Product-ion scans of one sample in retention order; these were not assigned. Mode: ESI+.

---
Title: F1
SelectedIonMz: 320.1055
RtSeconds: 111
mz_values: [94.0108, 108.0172, 109.0220, 110.0441, 116.0435, 120.0172, 120.0541, 121.0099, 146.0366, 147.0345, 174.0462, 175.0670, 188.0505, 199.0562, 201.0572, 213.0618, 227.0648, 259.0598, 261.0735, 263.0497, 301.0694, 320.1017]
intensity_values: [302, 1000, 146, 191, 192, 242, 160, 158, 335, 177, 276, 124, 676, 268, 135, 166, 281, 138, 171, 170, 140, 317]

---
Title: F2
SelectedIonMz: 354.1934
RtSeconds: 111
mz_values: [95.0312, 95.0562, 110.0427, 121.0109, 121.0474, 123.0550, 136.0620, 137.0656, 141.0674, 150.0800, 166.0380, 182.0722, 183.0772, 191.0861, 211.0811, 222.0621, 249.1445, 253.1234, 273.0744, 311.1003, 322.1644, 354.1908]
intensity_values: [71, 215, 158, 70, 85, 123, 1000, 68, 93, 72, 263, 908, 92, 76, 86, 78, 68, 230, 69, 66, 75, 64]

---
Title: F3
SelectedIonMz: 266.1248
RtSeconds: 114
mz_values: [84.9974, 86.0008, 93.0034, 105.0053, 106.0088, 107.0087, 108.0163, 111.0168, 120.0547, 121.0133, 123.0179, 136.0374, 144.0781, 207.0467, 266.1239]
intensity_values: [1000, 47, 26, 240, 25, 96, 48, 29, 32, 138, 44, 24, 74, 108, 73]

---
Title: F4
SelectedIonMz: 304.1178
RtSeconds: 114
mz_values: [84.0131, 86.0654, 118.0382, 119.0416, 130.0390, 131.0430, 141.0412, 142.0261, 146.0367, 156.0563, 157.0535, 158.0381, 159.0413, 160.0523, 175.0656, 184.0573, 188.0497, 213.0848, 214.0861, 270.0770, 287.0919, 288.1506]
intensity_values: [226, 48, 744, 48, 545, 93, 68, 106, 63, 79, 1000, 448, 65, 43, 252, 38, 42, 202, 33, 35, 59, 46]

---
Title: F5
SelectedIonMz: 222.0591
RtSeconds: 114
mz_values: [103.0261, 105.0421, 106.0404, 115.0264, 120.0541, 121.0379, 130.0400, 131.0239, 132.0266, 132.0551, 133.0033, 133.0397, 134.0354, 147.0223, 148.0522, 158.0381, 159.0214, 160.0241, 160.0534, 161.0579, 176.0491, 222.0585]
intensity_values: [211, 120, 42, 37, 163, 88, 42, 1000, 98, 131, 111, 122, 67, 54, 338, 138, 321, 46, 305, 39, 187, 38]

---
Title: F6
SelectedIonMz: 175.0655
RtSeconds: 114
mz_values: [65.0078, 80.0156, 81.0022, 91.0244, 93.0030, 100.0476, 103.0259, 104.0226, 107.0256, 108.0155, 118.0395, 121.0148, 130.0388, 131.0280, 132.0202, 134.0358, 135.0302, 146.0371, 149.0477, 157.0527, 159.0436, 160.0899]
intensity_values: [127, 125, 265, 185, 156, 367, 123, 161, 433, 616, 164, 421, 1000, 334, 217, 741, 260, 214, 857, 295, 214, 161]

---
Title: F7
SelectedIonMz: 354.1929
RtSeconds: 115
mz_values: [95.0313, 95.0563, 108.0163, 109.0475, 110.0434, 116.0439, 120.0535, 121.0125, 121.0494, 123.0536, 127.0057, 136.0620, 166.0390, 182.0725, 183.0734, 191.0863, 211.0757, 236.1584, 241.1414, 253.1217, 352.1505, 354.1907]
intensity_values: [83, 220, 73, 74, 151, 77, 96, 211, 86, 125, 88, 864, 191, 1000, 97, 142, 87, 81, 85, 201, 77, 94]

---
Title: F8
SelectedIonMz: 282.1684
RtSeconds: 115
mz_values: [95.0303, 99.0513, 110.0434, 127.0868, 165.0808, 209.1464, 218.1482, 221.1480, 236.1600, 237.1610, 282.1678]
intensity_values: [25, 30, 101, 38, 40, 45, 22, 76, 1000, 151, 112]

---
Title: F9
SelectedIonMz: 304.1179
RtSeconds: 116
mz_values: [84.0133, 86.0663, 96.0159, 118.0383, 119.0418, 130.0396, 131.0414, 141.0416, 142.0255, 146.0376, 156.0574, 157.0534, 158.0375, 159.0405, 169.0554, 175.0654, 188.0525, 213.0844, 214.0884, 270.0724, 286.1045, 287.0923]
intensity_values: [234, 32, 32, 793, 70, 645, 76, 77, 132, 51, 86, 1000, 492, 37, 36, 258, 52, 223, 36, 38, 30, 43]

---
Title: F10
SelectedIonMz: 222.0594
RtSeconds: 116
mz_values: [73.9916, 103.0263, 105.0417, 115.0269, 120.0536, 121.0385, 130.0255, 130.0385, 131.0242, 132.0274, 132.0565, 133.0042, 133.0394, 134.0367, 147.0216, 148.0523, 149.0411, 158.0370, 159.0219, 160.0532, 176.0497, 222.0586]
intensity_values: [57, 142, 146, 44, 198, 63, 40, 41, 1000, 152, 124, 91, 123, 50, 36, 374, 41, 90, 337, 355, 287, 50]

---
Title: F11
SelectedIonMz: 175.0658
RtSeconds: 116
mz_values: [77.0073, 80.0176, 81.0014, 91.0252, 100.0470, 103.0245, 107.0199, 108.0160, 117.0183, 118.0369, 121.0138, 128.0249, 130.0400, 131.0425, 134.0355, 135.0310, 148.0452, 149.0484, 150.0504, 156.0450, 157.0523, 159.0341]
intensity_values: [128, 169, 131, 155, 479, 194, 349, 520, 143, 113, 192, 112, 1000, 164, 682, 547, 114, 829, 115, 156, 189, 388]

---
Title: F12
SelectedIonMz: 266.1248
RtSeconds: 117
mz_values: [84.9974, 86.0007, 93.0033, 105.0052, 107.0087, 108.0164, 111.0163, 120.0545, 121.0131, 123.0178, 136.0372, 144.0782, 207.0471, 266.1241]
intensity_values: [1000, 43, 27, 276, 113, 55, 42, 36, 169, 50, 28, 83, 110, 65]

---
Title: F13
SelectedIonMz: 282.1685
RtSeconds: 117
mz_values: [95.0305, 99.0518, 110.0435, 120.0541, 127.0865, 165.0803, 209.1474, 218.1484, 221.1478, 236.1598, 237.1616, 282.1682]
intensity_values: [23, 23, 122, 25, 32, 36, 48, 23, 84, 1000, 160, 109]

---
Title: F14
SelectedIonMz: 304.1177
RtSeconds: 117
mz_values: [84.0135, 86.0657, 118.0382, 119.0416, 130.0393, 131.0435, 141.0412, 142.0268, 146.0368, 156.0570, 157.0537, 158.0380, 159.0423, 175.0659, 176.0678, 188.0512, 213.0838, 214.0859, 270.0740, 287.0930, 288.1441, 302.1367]
intensity_values: [236, 36, 788, 63, 646, 55, 60, 92, 37, 93, 1000, 434, 42, 289, 36, 30, 178, 44, 51, 44, 29, 32]

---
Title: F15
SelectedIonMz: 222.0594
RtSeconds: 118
mz_values: [73.9909, 91.0237, 103.0256, 104.0214, 105.0415, 107.0221, 120.0543, 130.0374, 131.0240, 132.0272, 132.0558, 133.0037, 133.0392, 134.0368, 148.0524, 158.0376, 159.0226, 160.0533, 161.0565, 163.0539, 176.0496, 222.0606]
intensity_values: [31, 31, 149, 45, 149, 34, 168, 36, 1000, 62, 100, 91, 102, 57, 250, 100, 267, 314, 34, 31, 211, 39]

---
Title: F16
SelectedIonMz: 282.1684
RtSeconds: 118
mz_values: [95.0309, 99.0514, 110.0438, 127.0860, 165.0802, 209.1459, 218.1489, 221.1479, 236.1598, 237.1617, 282.1681]
intensity_values: [28, 32, 132, 35, 37, 48, 25, 74, 1000, 148, 105]

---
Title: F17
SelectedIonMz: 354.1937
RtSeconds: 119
mz_values: [95.0326, 95.0561, 109.0491, 110.0454, 116.0436, 119.0325, 120.0296, 120.0533, 121.0490, 123.0540, 124.0596, 136.0622, 137.0665, 141.0671, 159.0798, 166.0400, 182.0726, 183.0751, 241.1404, 278.1733, 322.1634, 339.1136]
intensity_values: [48, 198, 56, 77, 46, 45, 70, 45, 79, 141, 47, 877, 98, 96, 46, 256, 1000, 136, 63, 75, 60, 44]

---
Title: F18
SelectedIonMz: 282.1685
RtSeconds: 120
mz_values: [95.0310, 99.0512, 110.0436, 127.0861, 165.0808, 209.1466, 218.1475, 221.1481, 236.1597, 237.1614, 282.1678]
intensity_values: [26, 28, 120, 36, 46, 43, 23, 70, 1000, 162, 106]

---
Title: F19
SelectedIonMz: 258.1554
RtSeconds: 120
mz_values: [69.0375, 84.0501, 84.9973, 86.0005, 86.0656, 144.0781, 149.0368, 170.0399, 171.0359, 174.0444, 188.0272, 196.0520, 199.0752, 200.0757, 202.0782, 206.0387, 210.0692, 213.0852, 214.0862, 216.0614, 256.0721, 258.1526]
intensity_values: [48, 44, 1000, 51, 54, 66, 95, 52, 52, 70, 49, 46, 134, 114, 697, 103, 47, 268, 63, 56, 52, 145]

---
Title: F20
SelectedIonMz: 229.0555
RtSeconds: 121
mz_values: [84.0510, 86.0652, 108.0171, 120.0175, 129.0771, 130.0400, 132.0197, 143.0423, 144.0536, 156.0580, 157.0180, 158.0382, 158.0739, 168.0581, 174.0468, 184.0297, 186.0466, 187.0295, 187.1031, 202.0426, 211.0435, 229.0555]
intensity_values: [18, 17, 17, 113, 17, 34, 72, 34, 20, 60, 58, 28, 30, 24, 23, 68, 91, 32, 36, 151, 156, 1000]

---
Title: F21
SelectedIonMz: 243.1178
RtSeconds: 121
mz_values: [84.0132, 84.0503, 84.9975, 86.0656, 121.0384, 129.0502, 130.0399, 132.0773, 144.0781, 156.0574, 187.0775, 201.0831]
intensity_values: [108, 26, 1000, 286, 28, 22, 27, 22, 109, 44, 55, 40]

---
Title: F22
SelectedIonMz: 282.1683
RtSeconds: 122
mz_values: [95.0306, 99.0519, 110.0436, 127.0864, 165.0803, 209.1471, 218.1479, 221.1479, 236.1598, 237.1621, 282.1684]
intensity_values: [27, 26, 129, 35, 40, 42, 23, 75, 1000, 151, 102]

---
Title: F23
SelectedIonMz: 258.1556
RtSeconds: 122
mz_values: [84.0132, 84.9974, 86.0020, 86.0664, 108.0164, 121.0394, 132.0536, 144.0791, 158.0359, 162.0434, 171.0323, 174.0451, 188.0243, 199.0770, 200.0760, 202.0783, 206.0392, 213.0844, 214.0860, 241.0794, 256.0916, 258.1545]
intensity_values: [54, 1000, 75, 50, 64, 43, 50, 137, 46, 60, 64, 53, 45, 183, 167, 330, 99, 423, 85, 45, 45, 186]

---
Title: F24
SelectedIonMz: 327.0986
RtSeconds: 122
mz_values: [86.0657, 93.0038, 107.0095, 108.0163, 110.0440, 111.0170, 116.0438, 120.0541, 121.0131, 122.0171, 123.0525, 130.0388, 136.0506, 157.0537, 158.0384, 175.0641, 189.0455, 193.1151, 240.0473, 280.1521, 310.0810, 327.0986]
intensity_values: [66, 88, 206, 266, 68, 143, 43, 78, 1000, 81, 51, 65, 44, 35, 84, 48, 47, 90, 35, 170, 36, 236]

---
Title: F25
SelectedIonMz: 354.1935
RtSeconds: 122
mz_values: [95.0556, 109.0475, 110.0434, 119.0346, 120.0294, 120.0544, 121.0493, 123.0550, 136.0625, 137.0656, 141.0668, 155.0835, 166.0389, 182.0723, 183.0752, 222.0835, 236.1596, 249.1442, 251.1622, 276.1567, 278.1726, 354.1941]
intensity_values: [254, 65, 79, 64, 54, 42, 47, 129, 956, 93, 128, 37, 304, 1000, 83, 39, 53, 43, 38, 67, 44, 41]

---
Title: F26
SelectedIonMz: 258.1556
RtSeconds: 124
mz_values: [84.0130, 84.0500, 84.9974, 121.0388, 124.9737, 144.0775, 145.0289, 146.0343, 154.1014, 164.0607, 171.0365, 176.0711, 188.0266, 199.0750, 200.0743, 200.1096, 202.0787, 206.0384, 213.0842, 216.0599, 256.0752, 258.1530]
intensity_values: [46, 78, 1000, 45, 48, 97, 56, 44, 47, 41, 54, 41, 114, 195, 164, 50, 86, 152, 368, 46, 51, 145]

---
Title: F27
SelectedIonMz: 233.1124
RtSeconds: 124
mz_values: [103.0256, 119.0456, 120.0538, 131.0238, 158.0739, 160.0901, 170.0746, 171.0782, 187.1034, 188.1065, 233.1118]
intensity_values: [53, 28, 24, 22, 23, 101, 195, 25, 1000, 115, 190]

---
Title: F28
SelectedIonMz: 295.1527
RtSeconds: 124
mz_values: [91.0246, 110.0421, 118.0379, 119.0226, 120.0261, 120.0540, 131.0612, 136.0508, 137.0546, 147.0299, 153.1165, 181.1132, 207.0746, 208.0803, 209.0869, 222.0848, 279.0649]
intensity_values: [159, 27, 28, 196, 26, 32, 59, 1000, 68, 33, 73, 60, 52, 38, 22, 25, 57]

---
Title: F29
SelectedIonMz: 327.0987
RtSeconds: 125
mz_values: [65.0049, 86.0655, 93.0034, 107.0086, 108.0165, 110.0430, 111.0166, 116.0437, 120.0536, 121.0133, 122.0162, 123.0537, 130.0399, 136.0514, 146.0362, 158.0374, 193.1140, 194.0999, 240.0495, 280.1517, 325.1103, 327.0981]
intensity_values: [61, 52, 135, 303, 299, 64, 182, 69, 109, 1000, 85, 49, 51, 44, 40, 105, 90, 82, 41, 153, 38, 245]

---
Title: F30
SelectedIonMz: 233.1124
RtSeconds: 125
mz_values: [91.0242, 103.0261, 107.0209, 119.0470, 120.0546, 131.0246, 132.0546, 160.0903, 170.0754, 171.0788, 187.1033, 188.0618, 188.1063, 233.1123]
intensity_values: [24, 64, 23, 24, 37, 23, 22, 119, 187, 23, 1000, 21, 116, 194]

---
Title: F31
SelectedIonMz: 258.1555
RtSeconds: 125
mz_values: [84.0499, 84.9973, 86.0655, 97.0358, 108.0179, 109.0234, 144.0785, 145.0281, 154.0980, 162.0452, 164.0594, 188.0264, 199.0746, 200.0756, 200.1080, 206.0378, 213.0847, 214.0877, 216.0598, 241.0813, 256.0686, 258.1525]
intensity_values: [77, 1000, 64, 51, 58, 56, 89, 61, 87, 51, 54, 95, 206, 152, 70, 188, 410, 65, 62, 46, 66, 137]

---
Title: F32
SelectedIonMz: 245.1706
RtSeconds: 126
mz_values: [84.0138, 84.0486, 84.9982, 86.0658, 87.0678, 105.0423, 108.0166, 130.0414, 132.0762, 144.0785, 157.0421, 159.0673, 160.0529, 161.0480, 187.0777, 188.0613, 201.0849, 202.0445, 202.0690, 227.0661, 243.0743, 243.0996]
intensity_values: [259, 63, 469, 1000, 57, 53, 52, 65, 114, 65, 63, 80, 93, 126, 51, 263, 105, 89, 113, 51, 66, 70]

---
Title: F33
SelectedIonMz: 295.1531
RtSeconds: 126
mz_values: [86.0666, 91.0242, 118.0388, 119.0221, 120.0251, 120.0543, 131.0604, 136.0509, 137.0543, 153.1152, 181.1129, 191.1093, 207.0734, 208.0807, 222.0849, 279.0618]
intensity_values: [28, 143, 26, 208, 21, 29, 39, 1000, 98, 60, 35, 20, 48, 35, 20, 51]

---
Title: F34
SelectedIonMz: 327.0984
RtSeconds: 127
mz_values: [86.0653, 93.0038, 107.0088, 108.0162, 110.0434, 111.0165, 116.0438, 120.0541, 121.0132, 122.0158, 123.0532, 130.0398, 136.0506, 146.0361, 158.0375, 175.0661, 185.1449, 189.0463, 193.1145, 194.0986, 280.1546, 327.0988]
intensity_values: [56, 143, 278, 298, 46, 137, 74, 99, 1000, 69, 62, 57, 40, 48, 100, 43, 54, 48, 124, 84, 72, 228]

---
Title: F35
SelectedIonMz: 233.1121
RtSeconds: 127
mz_values: [103.0261, 107.0206, 119.0452, 120.0529, 160.0901, 168.0596, 170.0750, 171.0780, 187.1031, 188.1064, 233.1122]
intensity_values: [77, 29, 24, 27, 132, 23, 228, 29, 1000, 142, 220]

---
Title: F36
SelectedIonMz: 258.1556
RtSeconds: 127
mz_values: [70.0306, 84.0495, 84.9973, 86.0658, 97.0356, 98.0300, 109.0241, 110.0426, 144.0776, 145.0282, 154.0987, 171.0347, 176.0738, 188.0262, 199.0757, 200.0757, 200.1076, 206.0382, 213.0843, 214.0859, 216.0591, 256.0696]
intensity_values: [59, 74, 1000, 80, 104, 59, 69, 65, 101, 59, 89, 72, 65, 109, 155, 194, 90, 122, 582, 87, 57, 58]

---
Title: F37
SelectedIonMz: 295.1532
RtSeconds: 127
mz_values: [86.0663, 91.0242, 110.0435, 118.0376, 119.0226, 120.0543, 131.0604, 136.0509, 137.0548, 153.1166, 181.1131, 191.1102, 207.0731, 208.0801, 222.0846, 250.1198, 279.0642]
intensity_values: [38, 135, 23, 20, 189, 39, 39, 1000, 85, 77, 41, 41, 59, 35, 23, 27, 57]

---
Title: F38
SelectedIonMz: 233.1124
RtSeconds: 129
mz_values: [103.0258, 107.0205, 119.0471, 158.0732, 160.0900, 169.0665, 170.0754, 171.0776, 187.1030, 188.0620, 188.1066, 233.1120]
intensity_values: [71, 34, 24, 31, 126, 20, 207, 22, 1000, 23, 124, 199]

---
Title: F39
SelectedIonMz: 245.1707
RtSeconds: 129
mz_values: [69.0356, 84.0131, 85.0064, 86.0658, 99.0144, 108.0159, 120.0180, 121.0132, 132.0770, 146.0360, 147.0295, 159.0702, 161.0478, 173.0502, 188.0622, 201.0827, 202.0428, 202.0746, 213.0588, 227.0390, 230.0770, 243.0716]
intensity_values: [50, 227, 205, 1000, 53, 45, 74, 64, 57, 50, 53, 78, 169, 67, 335, 62, 100, 57, 46, 46, 63, 120]

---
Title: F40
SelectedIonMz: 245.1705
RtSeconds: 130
mz_values: [69.0366, 84.0130, 85.0070, 86.0655, 87.0688, 91.0242, 103.0247, 108.0169, 120.0183, 130.0400, 133.0477, 146.0367, 147.0316, 161.0481, 188.0624, 201.0823, 202.0420, 202.0773, 227.0669, 230.0782, 243.0721, 243.0965]
intensity_values: [69, 237, 137, 1000, 67, 56, 63, 74, 53, 53, 58, 53, 77, 153, 403, 76, 71, 84, 74, 91, 116, 58]

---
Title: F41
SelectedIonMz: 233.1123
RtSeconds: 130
mz_values: [103.0257, 107.0207, 119.0470, 120.0541, 131.0233, 132.0551, 145.0507, 160.0899, 168.0578, 170.0750, 171.0781, 187.1032, 188.1073, 216.0594, 233.1122]
intensity_values: [54, 37, 32, 23, 29, 21, 21, 136, 21, 214, 26, 1000, 128, 20, 216]

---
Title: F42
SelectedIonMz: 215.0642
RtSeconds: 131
mz_values: [78.0004, 91.0251, 115.0276, 119.0218, 142.0401, 143.0487, 144.0565, 145.0156, 154.0421, 155.0382, 167.1330, 170.0391, 170.0748, 171.0439, 172.0545, 173.0557, 187.0665, 188.0510, 197.0529, 198.0362, 213.1425, 215.0639]
intensity_values: [16, 18, 28, 51, 33, 37, 148, 17, 38, 58, 47, 244, 24, 36, 266, 27, 137, 152, 38, 16, 20, 1000]

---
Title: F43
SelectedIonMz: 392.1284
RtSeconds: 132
mz_values: [68.0151, 86.0651, 95.0307, 96.0347, 108.0159, 110.0439, 111.0280, 120.0543, 129.0762, 134.0347, 161.0489, 162.0510, 173.0499, 239.0760, 240.0834, 241.0922, 242.0951, 254.0767, 268.0937, 330.1279, 346.1230, 348.1367]
intensity_values: [34, 24, 1000, 48, 65, 28, 42, 41, 26, 40, 230, 22, 161, 51, 100, 307, 48, 132, 25, 34, 25, 43]

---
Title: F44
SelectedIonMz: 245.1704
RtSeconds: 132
mz_values: [84.0136, 84.0491, 85.0003, 86.0655, 87.0685, 108.0162, 120.0184, 121.0142, 132.0766, 144.0204, 147.0308, 161.0487, 173.0491, 188.0616, 189.0662, 201.0836, 202.0442, 202.0788, 213.0612, 227.0636, 230.0757, 243.0712]
intensity_values: [220, 86, 77, 1000, 72, 75, 72, 62, 87, 58, 108, 182, 51, 450, 60, 68, 94, 128, 58, 90, 156, 100]

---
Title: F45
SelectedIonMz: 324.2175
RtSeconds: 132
mz_values: [65.0052, 93.0036, 95.0309, 99.0518, 107.0085, 108.0164, 111.0162, 121.0133, 127.0860, 130.0392, 158.0373, 175.0656, 193.1144, 194.0983, 221.1479, 222.1510, 233.0444, 237.1442, 262.0785, 279.1009, 280.2251, 306.0654]
intensity_values: [34, 84, 99, 35, 179, 221, 103, 649, 44, 38, 66, 36, 28, 39, 1000, 148, 29, 27, 25, 25, 108, 84]

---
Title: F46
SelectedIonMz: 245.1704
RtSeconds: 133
mz_values: [69.0370, 84.0140, 84.0501, 84.9993, 86.0656, 108.0173, 120.0184, 120.0546, 121.0134, 132.0761, 146.0369, 147.0312, 161.0495, 188.0623, 189.0677, 201.0843, 202.0426, 202.0764, 213.0592, 227.0656, 230.0780, 243.0698]
intensity_values: [47, 167, 47, 50, 1000, 63, 84, 52, 81, 57, 48, 103, 172, 426, 47, 48, 80, 58, 60, 49, 61, 75]

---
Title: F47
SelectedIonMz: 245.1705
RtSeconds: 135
mz_values: [69.0363, 70.0310, 84.0137, 84.0496, 86.0654, 87.0703, 108.0159, 120.0179, 121.0142, 132.0771, 134.0400, 147.0322, 161.0490, 188.0621, 189.0641, 201.0813, 202.0448, 202.0779, 213.0579, 227.0654, 230.0787, 243.0710]
intensity_values: [57, 50, 181, 53, 1000, 49, 52, 59, 78, 60, 49, 98, 232, 493, 54, 72, 64, 67, 99, 51, 66, 66]

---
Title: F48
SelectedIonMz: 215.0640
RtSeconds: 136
mz_values: [78.0015, 115.0268, 119.0223, 120.0219, 142.0411, 143.0261, 143.0484, 144.0569, 145.0600, 154.0425, 155.0380, 160.0527, 170.0390, 171.0438, 172.0544, 173.0560, 187.0671, 188.0510, 189.0547, 197.0520, 198.0361, 215.0640]
intensity_values: [26, 39, 89, 20, 55, 16, 72, 237, 26, 49, 43, 18, 376, 51, 320, 37, 99, 279, 37, 31, 22, 1000]

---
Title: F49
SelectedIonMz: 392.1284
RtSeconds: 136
mz_values: [68.0159, 95.0308, 96.0337, 108.0168, 110.0434, 111.0284, 116.0428, 120.0540, 129.0768, 134.0351, 136.0504, 161.0492, 173.0502, 239.0761, 240.0849, 241.0924, 242.0956, 254.0772, 330.1254, 348.1364]
intensity_values: [26, 1000, 57, 47, 26, 39, 20, 21, 23, 36, 20, 207, 126, 39, 117, 306, 43, 94, 32, 31]

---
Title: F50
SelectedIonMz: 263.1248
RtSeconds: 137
mz_values: [70.0314, 84.0503, 84.9975, 103.0257, 105.0053, 108.0173, 110.0432, 116.0438, 120.0543, 121.0581, 123.0191, 144.0784, 162.0439, 202.0793, 207.0458, 216.0944]
intensity_values: [69, 21, 365, 109, 117, 36, 33, 214, 1000, 94, 20, 42, 113, 32, 39, 23]

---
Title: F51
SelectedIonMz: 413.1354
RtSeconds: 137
mz_values: [70.0318, 86.0651, 110.0436, 116.0438, 120.0406, 124.9902, 127.0061, 129.0761, 136.0371, 137.0389, 162.0189, 163.0216, 184.0535, 186.0650, 228.0710, 281.0864, 311.0737, 312.0750, 336.0982, 353.1265, 370.1492, 383.2221]
intensity_values: [43, 95, 83, 99, 51, 90, 54, 78, 1000, 69, 653, 91, 195, 65, 112, 361, 351, 81, 67, 211, 93, 41]

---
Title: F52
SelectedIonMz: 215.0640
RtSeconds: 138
mz_values: [78.0018, 115.0274, 119.0227, 130.0386, 140.0096, 142.0407, 143.0487, 144.0565, 145.0599, 154.0422, 155.0383, 160.0513, 170.0387, 171.0437, 172.0545, 173.0561, 187.0666, 188.0507, 189.0548, 197.0526, 198.0366, 215.0641]
intensity_values: [39, 63, 164, 30, 31, 125, 160, 376, 41, 98, 82, 34, 670, 100, 512, 57, 159, 575, 53, 35, 58, 1000]

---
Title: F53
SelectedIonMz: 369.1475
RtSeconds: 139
mz_values: [70.0317, 84.0496, 86.0654, 108.0169, 110.0437, 116.0438, 117.0462, 120.0536, 127.0067, 129.0753, 145.0191, 170.0390, 223.1086, 225.0868, 251.1070, 254.0788, 255.0833, 269.1178, 311.1023, 324.1834, 325.1191, 328.1950]
intensity_values: [830, 94, 111, 127, 197, 1000, 75, 121, 943, 123, 287, 106, 64, 60, 549, 186, 65, 958, 392, 177, 69, 636]

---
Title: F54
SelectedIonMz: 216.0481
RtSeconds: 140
mz_values: [91.0244, 115.0280, 119.0225, 140.0106, 142.0406, 143.0485, 144.0571, 145.0165, 145.0590, 154.0423, 155.0378, 160.0535, 170.0392, 171.0434, 172.0548, 173.0553, 174.0419, 187.0663, 188.0509, 189.0541, 198.0363, 216.0482]
intensity_values: [15, 27, 63, 16, 51, 74, 151, 15, 18, 36, 29, 14, 211, 37, 149, 26, 16, 31, 247, 30, 28, 1000]

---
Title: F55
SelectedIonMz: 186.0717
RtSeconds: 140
mz_values: [74.0283, 91.0242, 93.0278, 115.0272, 116.0300, 118.0374, 127.0080, 139.0289, 141.0458, 142.0487, 143.0490, 151.0308, 152.0397, 155.0368, 157.0527, 167.0511, 168.0357, 168.0586, 169.0436, 170.0467, 179.0391, 186.0711]
intensity_values: [35, 35, 92, 501, 54, 34, 57, 40, 1000, 134, 73, 64, 55, 33, 32, 313, 245, 202, 452, 88, 51, 265]

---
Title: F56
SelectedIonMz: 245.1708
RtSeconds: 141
mz_values: [69.0364, 80.0182, 84.0135, 86.0658, 87.0686, 108.0168, 120.0543, 132.0770, 134.0346, 144.0220, 147.0340, 161.0489, 188.0624, 197.0528, 198.0368, 201.0842, 202.0431, 202.0793, 215.0632, 230.0781, 242.0532, 243.0612]
intensity_values: [70, 54, 98, 1000, 62, 32, 32, 37, 24, 23, 31, 61, 200, 25, 44, 26, 33, 47, 23, 62, 22, 160]

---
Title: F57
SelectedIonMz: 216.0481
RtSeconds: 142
mz_values: [78.0015, 91.0255, 115.0272, 119.0225, 120.0245, 130.0409, 140.0096, 142.0416, 143.0486, 144.0568, 145.0585, 154.0427, 155.0388, 170.0389, 171.0419, 172.0548, 173.0557, 187.0679, 188.0509, 189.0553, 198.0356, 216.0481]
intensity_values: [13, 15, 30, 51, 12, 15, 13, 40, 60, 126, 16, 41, 23, 203, 29, 132, 15, 28, 228, 21, 24, 1000]

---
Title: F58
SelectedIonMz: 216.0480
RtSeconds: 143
mz_values: [91.0248, 115.0269, 119.0225, 128.0253, 130.0406, 140.0113, 142.0411, 143.0486, 144.0565, 154.0424, 155.0390, 160.0542, 170.0391, 171.0424, 172.0543, 173.0549, 174.0428, 187.0667, 188.0513, 189.0548, 198.0362, 216.0482]
intensity_values: [19, 25, 58, 11, 15, 14, 52, 62, 129, 33, 30, 12, 210, 30, 138, 22, 12, 30, 248, 33, 18, 1000]

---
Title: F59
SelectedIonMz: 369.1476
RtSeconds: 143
mz_values: [70.0323, 84.0495, 86.0653, 108.0167, 110.0436, 116.0436, 120.0545, 121.0121, 129.0769, 144.0569, 156.0531, 170.0392, 242.0886, 254.0761, 255.0858, 268.1037, 310.1111, 311.1030, 312.1065, 338.1150, 367.1418, 369.1449]
intensity_values: [367, 129, 182, 96, 233, 367, 154, 155, 202, 93, 74, 123, 94, 92, 72, 108, 74, 1000, 147, 78, 73, 112]

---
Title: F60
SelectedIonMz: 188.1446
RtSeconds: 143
mz_values: [74.0272, 84.0497, 91.0246, 103.0263, 115.0276, 116.0238, 118.0390, 130.0394, 131.0413, 141.0458, 142.0469, 143.0492, 144.0208, 144.0568, 146.0389, 147.0339, 148.0370, 152.0381, 167.0513, 168.0593, 169.0428, 186.0723]
intensity_values: [166, 146, 74, 133, 362, 111, 271, 1000, 86, 577, 99, 236, 194, 78, 92, 72, 97, 95, 175, 128, 368, 158]

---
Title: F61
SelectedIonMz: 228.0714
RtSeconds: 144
mz_values: [81.0022, 91.0243, 94.0102, 107.0207, 108.0165, 109.0222, 118.0384, 119.0230, 121.0232, 128.0239, 135.0305, 145.0520, 146.0365, 147.0357, 155.0382, 156.0225, 156.0446, 173.0503, 174.0464, 199.0561, 201.0586, 228.0715]
intensity_values: [46, 17, 219, 46, 404, 43, 34, 22, 53, 22, 72, 30, 146, 26, 24, 26, 17, 56, 38, 18, 36, 1000]

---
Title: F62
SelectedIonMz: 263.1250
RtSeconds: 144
mz_values: [70.0315, 84.0500, 84.9977, 91.0254, 103.0259, 116.0437, 120.0174, 120.0544, 121.0576, 174.0472, 202.0786, 204.0622, 220.0588]
intensity_values: [62, 20, 40, 23, 119, 269, 20, 1000, 106, 21, 86, 30, 55]

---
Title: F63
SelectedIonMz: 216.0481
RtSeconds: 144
mz_values: [91.0238, 115.0269, 117.0315, 119.0228, 140.0101, 142.0412, 143.0485, 144.0570, 145.0595, 146.0376, 154.0422, 155.0388, 170.0391, 171.0430, 172.0548, 173.0573, 174.0398, 187.0684, 188.0509, 189.0551, 198.0354, 216.0481]
intensity_values: [11, 19, 13, 54, 15, 45, 66, 123, 12, 11, 34, 28, 217, 36, 128, 16, 13, 17, 252, 29, 25, 1000]

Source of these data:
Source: Agaricus buckmacadooi
MS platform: impact HD
Setting: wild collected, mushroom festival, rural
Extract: methanol
Material: mushroom fruiting body tissue
Dataset: Mount Pisgah Mushrooms 2019 Samples
